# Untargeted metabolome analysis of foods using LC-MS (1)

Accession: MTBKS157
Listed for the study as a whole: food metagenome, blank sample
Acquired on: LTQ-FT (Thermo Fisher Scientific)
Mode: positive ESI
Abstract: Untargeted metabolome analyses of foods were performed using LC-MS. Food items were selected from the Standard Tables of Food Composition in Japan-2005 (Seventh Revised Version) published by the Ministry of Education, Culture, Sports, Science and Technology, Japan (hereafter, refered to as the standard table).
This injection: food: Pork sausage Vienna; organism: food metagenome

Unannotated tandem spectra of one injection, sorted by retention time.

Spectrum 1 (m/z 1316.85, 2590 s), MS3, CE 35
**+++ (> 40 %)** 1196.184 1243.541
**++ (10–40 %)** 986.615 1091.297 1125.317 1252.829
**+ (≤ 10 %)** 756.303 806.035 1006.716

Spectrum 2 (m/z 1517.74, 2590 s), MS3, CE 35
**+++ (> 40 %)** 566.010 767.713 866.009 888.854 945.138 949.824 1089.892 1158.649 1289.947 1489.895 1499.758
**++ (10–40 %)** 864.623 1026.617 1189.713 1443.121

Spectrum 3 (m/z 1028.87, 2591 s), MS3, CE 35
**+++ (> 40 %)** 913.156 949.725 954.603 961.383 996.731 1011.143
**++ (10–40 %)** 454.465 650.464 703.505 783.166 857.052 864.665 878.558 897.643 906.010 927.691 929.460 930.555 946.701 947.443
**+ (≤ 10 %)** 619.874 632.442

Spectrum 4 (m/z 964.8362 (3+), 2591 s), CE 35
**+++ (> 40 %)** 1243.894 1252.908 1316.861 1973.119
**++ (10–40 %)** 1187.030 1196.433 1373.689 1374.393 1939.924
**+ (≤ 10 %)** 389.344 502.414 823.902 858.657 867.457 916.782 947.457 1046.938 1078.573 1137.469 1146.467 1159.761 1187.678 1229.598 1235.027 1246.870 1918.344 1932.393 1941.844

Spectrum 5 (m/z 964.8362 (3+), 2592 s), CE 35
**+++ (> 40 %)** 1196.394 1243.741 1252.642 1253.329 1316.632 1317.236
**++ (10–40 %)** 389.287 858.487 867.411 868.088 916.564 1146.902 1187.721 1197.234 1244.549 1246.636 1373.749 1374.536 1927.356 1945.104 1997.096 1998.948
**+ (≤ 10 %)** 502.470 672.452 1111.873 1137.979 1159.625 1187.079

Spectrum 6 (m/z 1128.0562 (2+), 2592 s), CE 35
**+++ (> 40 %)** 1028.783 1037.883 1517.717 1518.845 1877.884 1878.848 1980.246
**++ (10–40 %)** 378.282 733.535 738.441 837.606 939.745 1019.887 1294.808 1317.697 1504.716 1505.692 1632.857 1706.957 1790.771 1791.796 1859.816 1860.869 1941.243 1946.190 1962.836 1969.231 1977.924

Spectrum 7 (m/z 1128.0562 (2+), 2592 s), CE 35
**+++ (> 40 %)** 1517.765 1877.959 1942.363 1962.447 1987.220
**++ (10–40 %)** 378.225 738.204 930.628 1028.608 1037.586 1221.917 1418.805 1499.730 1504.734 1632.922 1719.762 1790.821 1865.202 1944.283 1994.770
**+ (≤ 10 %)** 465.320 733.332 751.341 887.047 1019.721 1113.003 1859.567 1991.773

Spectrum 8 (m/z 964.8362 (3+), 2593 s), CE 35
**+++ (> 40 %)** 1243.916 1253.355 1316.955
**++ (10–40 %)** 389.301 858.690 867.698 1187.414 1196.393 1197.292 1244.731 1252.589 1317.871 1374.031 1934.501 1985.281
**+ (≤ 10 %)** 502.404 815.154 824.286 910.730 916.630 953.495 1111.713 1147.571 1159.584 1188.220 1374.874 1945.823 1992.454

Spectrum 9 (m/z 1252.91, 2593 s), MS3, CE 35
**+++ (> 40 %)** 992.587 998.558 999.287 1006.248 1010.139 1040.618 1072.621 1146.716 1154.906 1177.208 1226.200 1234.620
**++ (10–40 %)** 640.858 686.263 772.586 864.493 903.392 1060.214 1077.093 1095.354 1116.159 1119.655 1120.860 1136.496 1142.561 1164.757 1195.534 1204.069

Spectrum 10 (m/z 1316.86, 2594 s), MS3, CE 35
**+++ (> 40 %)** 1243.649 1252.675 1259.555
**++ (10–40 %)** 817.425 1187.167
**+ (≤ 10 %)** 707.004 733.045 802.578 918.663 1062.427 1177.771 1193.359 1212.934 1230.238

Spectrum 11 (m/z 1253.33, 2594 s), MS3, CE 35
**+++ (> 40 %)** 1082.176 1129.894 1177.295 1195.670 1226.047 1234.715 1235.447
**++ (10–40 %)** 546.640 589.722 655.052 749.551 771.543 890.347 908.874 973.550 1014.333 1015.236 1017.176 1018.565 1028.575 1052.647 1054.885 1072.113 1095.207 1151.856 1177.958 1187.157 1188.217

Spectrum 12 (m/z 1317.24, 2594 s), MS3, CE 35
**+++ (> 40 %)** 1252.625
**++ (10–40 %)** 503.486 589.134 929.503 1013.949 1018.343 1120.481 1127.492 1131.728 1136.945 1144.302 1147.080 1164.617 1166.469 1187.087 1196.438 1217.021 1234.555 1243.593 1245.705 1253.301 1259.659
**+ (≤ 10 %)** 646.737 973.522 986.778 1142.308 1143.009 1238.834

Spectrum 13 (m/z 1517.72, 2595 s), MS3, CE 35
**+++ (> 40 %)** 961.437 1107.613 1499.934
**++ (10–40 %)** 444.217 537.363 557.410 1079.561 1124.406 1168.773 1241.680 1258.723 1490.138
**+ (≤ 10 %)** 619.486 814.458 836.308 974.584 1012.246 1283.650 1299.829 1358.029 1481.798

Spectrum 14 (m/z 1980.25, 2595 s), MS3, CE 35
**+++ (> 40 %)** 1958.883 1977.613
**++ (10–40 %)** 1852.040 1962.261 1963.020 1978.716
**+ (≤ 10 %)** 1860.155 1921.285 1930.273 1969.443 1971.591

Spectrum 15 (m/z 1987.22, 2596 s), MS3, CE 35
**+++ (> 40 %)** 1968.865 1974.039
**++ (10–40 %)** 1971.470
**+ (≤ 10 %)** 1623.734 1899.081 1926.993 1931.714 1932.428 1937.529 1938.698 1950.533 1951.271 1962.000

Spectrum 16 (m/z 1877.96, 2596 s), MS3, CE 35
**+++ (> 40 %)** 1161.676 1774.145 1798.851 1873.833
**++ (10–40 %)** 857.034 1206.619 1668.047 1700.173 1752.875 1778.467 1793.991 1827.983 1835.939 1850.947 1859.837 1871.088
**+ (≤ 10 %)** 784.195 1631.142 1644.585 1739.999 1793.376 1808.911 1816.475 1820.394

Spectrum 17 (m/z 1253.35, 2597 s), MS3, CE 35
**+++ (> 40 %)** 1044.830 1226.027 1234.495 1235.303
**++ (10–40 %)** 460.647 464.235 509.610 672.648 715.356 800.241 811.233 848.450 903.758 1015.887 1024.034 1037.271 1038.231 1107.339 1121.518 1142.491 1143.234 1161.670 1164.568 1213.816 1227.085
**+ (≤ 10 %)** 363.398 383.312 754.558

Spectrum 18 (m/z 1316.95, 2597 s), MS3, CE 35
**+++ (> 40 %)** 589.216 878.521 1234.710 1252.373

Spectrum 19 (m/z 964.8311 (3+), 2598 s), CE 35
**+++ (> 40 %)** 1243.911 1252.896
**++ (10–40 %)** 389.330 858.465 1111.201 1146.909 1187.210 1196.279 1234.895 1316.579 1317.283 1374.196 1914.334 1992.446 1999.401
**+ (≤ 10 %)** 502.387 815.231 867.457 916.588 947.028 947.648 1078.478 1159.706 1246.874 1373.501 1892.933 1939.807 1976.248

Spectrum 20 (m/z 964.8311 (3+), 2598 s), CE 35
**+++ (> 40 %)** 1243.794 1252.584 1253.331 1316.673 1317.323 1373.995
**++ (10–40 %)** 389.408 806.281 867.687 996.623 1146.771 1187.032 1188.007 1196.307 1244.559 1246.661 1374.943 1966.371 1973.203 1982.212 1992.938
**+ (≤ 10 %)** 815.011 947.443 1159.638 1197.232 1940.823 1951.480 1955.440

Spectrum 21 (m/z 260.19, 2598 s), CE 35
**+++ (> 40 %)** 201.015
**++ (10–40 %)** 84.942
**+ (≤ 10 %)** 98.886

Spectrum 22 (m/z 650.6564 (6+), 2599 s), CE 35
**+++ (> 40 %)** 773.549 1956.724 1995.676
**++ (10–40 %)** 694.993 727.838 786.845 805.504 1952.100 1988.882 1998.854
**+ (≤ 10 %)** 485.221 562.968 578.527 664.836 722.452 728.607 740.827 744.462 745.554 761.630 769.440 787.794 791.413 801.416 896.091 963.448 1964.370 1991.982

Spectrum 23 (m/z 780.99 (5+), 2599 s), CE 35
**+++ (> 40 %)** 755.450 909.921 1950.677
**++ (10–40 %)** 727.724 751.910 766.191 909.290 925.199 943.703 944.524 1886.557 1905.411 1932.080 1985.221 1989.144 1998.235
**+ (≤ 10 %)** 672.170 769.786 881.078 883.183 886.308 890.504 891.229 905.423 926.465 939.375 1906.658 1995.107

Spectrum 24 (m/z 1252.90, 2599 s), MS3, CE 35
**+++ (> 40 %)** 1234.638
**++ (10–40 %)** 702.141 727.081 973.194 1136.696 1159.980 1170.173 1173.963 1200.253 1225.653
**+ (≤ 10 %)** 720.596 914.684 1127.807

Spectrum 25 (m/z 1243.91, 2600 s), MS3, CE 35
**+++ (> 40 %)** 402.291 1172.800 1201.402
**++ (10–40 %)** 585.980 974.326

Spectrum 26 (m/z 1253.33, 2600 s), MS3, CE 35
**+++ (> 40 %)** 1048.025 1177.172 1230.775 1235.197
**++ (10–40 %)** 1072.770 1120.202 1188.339

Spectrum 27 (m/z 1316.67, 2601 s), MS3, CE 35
**+++ (> 40 %)** 605.637 995.914 1127.106

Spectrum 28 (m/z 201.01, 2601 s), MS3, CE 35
**+++ (> 40 %)** 84.813 98.879
**++ (10–40 %)** 182.728

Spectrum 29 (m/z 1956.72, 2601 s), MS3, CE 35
**+++ (> 40 %)** 1920.745
**++ (10–40 %)** 1751.698 1889.559 1929.777
**+ (≤ 10 %)** 1756.858 1768.103 1786.099 1850.472 1912.458 1928.512 1944.029 1948.921

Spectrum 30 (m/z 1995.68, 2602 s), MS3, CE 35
**+++ (> 40 %)** 1869.925 1930.030 1934.093 1951.550 1970.560 1972.786
**++ (10–40 %)** 1775.916 1822.948 1876.594 1894.875 1899.833 1918.607 1932.837 1953.513 1954.625 1959.621 1964.094 1974.103 1983.613 1994.144
**+ (≤ 10 %)** 1778.537 1868.631 1871.913 1886.511 1933.479 1960.356 1966.523 1987.305

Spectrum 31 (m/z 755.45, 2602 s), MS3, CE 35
**+++ (> 40 %)** 489.576 663.571 695.026 705.998 713.340 724.460 726.191 727.617 736.291 744.663
**++ (10–40 %)** 310.388 381.324 519.539 521.894 537.435 545.313 604.449 664.426 671.798 711.444 722.787 731.427 733.685 737.197 738.433 740.317 741.348
**+ (≤ 10 %)** 728.820

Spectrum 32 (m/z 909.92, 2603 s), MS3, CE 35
**+++ (> 40 %)** 842.543 865.719 890.680
**++ (10–40 %)** 660.573 666.475 753.740 778.595 826.618 849.681 858.759 859.562 860.637 862.815 883.711 891.321 895.560
**+ (≤ 10 %)** 481.218 531.466 643.600 651.964 661.324 663.248 702.555 732.380 788.539 898.854

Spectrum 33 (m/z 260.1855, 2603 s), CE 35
**+++ (> 40 %)** 201.028
**++ (10–40 %)** 84.867

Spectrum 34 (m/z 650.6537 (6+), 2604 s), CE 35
**+++ (> 40 %)** 1906.181 1932.913
**++ (10–40 %)** 694.992 722.494 723.456 724.872 727.107 728.102 744.538 773.527 791.168 805.486 1886.684 1903.390 1935.682 1941.810 1994.773
**+ (≤ 10 %)** 663.834 699.446 750.462 755.488 769.186 787.635 1888.597 1926.675 1972.809 1981.276 1995.996

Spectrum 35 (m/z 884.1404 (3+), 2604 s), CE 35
**+++ (> 40 %)** 1944.013 1995.279
**++ (10–40 %)** 805.926 823.911 858.445 867.441 917.445 1004.661 1196.145 1253.069 1802.245 1919.255 1929.015 1949.321 1961.083 1982.984 1989.597
**+ (≤ 10 %)** 687.247 788.756 815.321 847.809 872.082 938.975 1005.779 1064.005 1244.112 1925.998 1997.997

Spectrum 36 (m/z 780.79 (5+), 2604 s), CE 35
**+++ (> 40 %)** 755.513 909.644 1978.573
**++ (10–40 %)** 762.672 766.150 1832.402 1983.159 1990.605
**+ (≤ 10 %)** 757.306 760.076 761.168 767.854 847.126 853.448 859.329 885.210 893.520 926.449 943.727 1814.259 1816.516 1897.346 1900.629 1912.054 1942.992 1963.711 1985.299 1997.552

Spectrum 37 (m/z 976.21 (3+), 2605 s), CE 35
**+++ (> 40 %)** 1212.514 1269.360 1333.469
**++ (10–40 %)** 884.054 927.249 939.414 943.939 1213.185 1797.675 1912.938 1975.047
**+ (≤ 10 %)** 832.194 945.026 957.334 1079.749 1122.940 1128.086 1159.726 1207.299 1251.270 1255.289 1259.887 1260.596 1390.562 1956.826 1985.873 1997.073 1998.960

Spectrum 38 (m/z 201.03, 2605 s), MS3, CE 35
**+++ (> 40 %)** 84.872
**++ (10–40 %)** 98.868 182.595
**+ (≤ 10 %)** 178.838

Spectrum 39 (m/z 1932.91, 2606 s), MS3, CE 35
**+++ (> 40 %)** 1878.814
**++ (10–40 %)** 1914.699
**+ (≤ 10 %)** 1760.022 1855.709 1889.731 1902.236 1912.795 1919.272 1928.916

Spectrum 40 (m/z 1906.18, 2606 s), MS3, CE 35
**+++ (> 40 %)** 1839.915 1869.045
**++ (10–40 %)** 1790.345 1802.657 1872.060 1888.068 1899.057
**+ (≤ 10 %)** 704.007 1233.646 1738.414 1793.205 1828.123 1846.225 1851.706 1860.258 1897.337

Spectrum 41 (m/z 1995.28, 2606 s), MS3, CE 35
**+++ (> 40 %)** 1907.125 1960.586 1962.076 1970.610 1975.773 1981.984
**++ (10–40 %)** 1785.266 1867.159 1913.179 1926.723 1931.251 1946.166 1979.159 1987.356
**+ (≤ 10 %)** 1098.412 1295.036 1728.827 1739.257 1832.032 1903.715 1915.956 1955.129 1971.660 1974.217 1980.281 1981.255 1982.883

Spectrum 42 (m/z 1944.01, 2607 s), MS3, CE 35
**+++ (> 40 %)** 1911.631
**++ (10–40 %)** 1869.996 1912.868 1926.269 1930.711 1935.674 1936.553
**+ (≤ 10 %)** 1676.416 1779.607 1794.458 1874.216 1887.925 1895.213 1897.041 1910.972 1918.246 1919.931

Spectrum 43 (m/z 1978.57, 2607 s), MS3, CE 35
**+++ (> 40 %)** 1914.614 1932.178 1952.651 1960.201 1970.463
**++ (10–40 %)** 1688.974 1791.716 1825.519 1842.435 1886.604 1930.365 1944.439 1947.712 1949.131 1968.500 1974.540
**+ (≤ 10 %)** 593.712 1664.135 1787.189 1852.786 1884.039 1887.641 1896.500 1916.632 1927.647 1951.398 1955.717 1969.423

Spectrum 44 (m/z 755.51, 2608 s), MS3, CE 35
**+++ (> 40 %)** 735.362 740.318 745.224
**++ (10–40 %)** 488.239

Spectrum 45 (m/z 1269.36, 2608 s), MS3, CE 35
**+++ (> 40 %)** 640.688 1153.371 1230.100 1251.307
**++ (10–40 %)** 814.935 974.114 1016.477 1146.634

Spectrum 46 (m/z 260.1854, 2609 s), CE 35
**+++ (> 40 %)** 201.029
**++ (10–40 %)** 84.885
**+ (≤ 10 %)** 98.957

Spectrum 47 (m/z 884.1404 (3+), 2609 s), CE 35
**+++ (> 40 %)** 867.411 1950.399 1998.215
**++ (10–40 %)** 745.198 815.140 824.146 858.426 859.060 868.169 872.192 917.561 989.643 1004.588 1005.522 1196.349 1243.632 1252.647 1924.577 1939.240 1958.462 1973.096 1980.631 1986.247
**+ (≤ 10 %)** 806.105 957.542 1075.723 1911.114 1996.377

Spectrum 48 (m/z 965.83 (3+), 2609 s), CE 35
**+++ (> 40 %)** 1252.996 1952.020 1967.721
**++ (10–40 %)** 1187.649 1196.578 1243.948 1316.544 1317.345 1374.329
**+ (≤ 10 %)** 390.316 815.099 824.419 858.850 867.836 947.713 1102.890 1111.398 1146.967 1160.671 1244.734 1375.113 1904.286 1944.335 1964.522 1975.053 1977.560 1992.836 1998.851

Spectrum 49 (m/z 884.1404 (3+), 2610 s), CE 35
**+++ (> 40 %)** 815.201 824.152 858.632 867.700 917.559 1004.551 1252.972 1989.910
**++ (10–40 %)** 678.726 680.113 806.664 849.587 859.345 866.622 872.540 918.613 1005.703 1111.476 1196.391 1243.660 1912.964 1930.542 1977.225 1983.563 1994.760
**+ (≤ 10 %)** 744.963 1144.926 1277.789

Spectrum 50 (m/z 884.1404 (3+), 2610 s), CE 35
**+++ (> 40 %)** 1987.667
**++ (10–40 %)** 814.963 867.326 1004.660 1252.692 1905.646 1941.673 1945.372 1955.801 1974.652
**+ (≤ 10 %)** 748.443 813.958 824.102 858.540 860.780 866.113 871.226 872.437 917.596 958.599 975.182 1079.583 1196.107 1277.535 1867.399 1885.024 1901.845 1996.993

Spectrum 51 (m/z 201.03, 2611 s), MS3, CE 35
**+++ (> 40 %)** 84.928
**++ (10–40 %)** 98.962 182.785
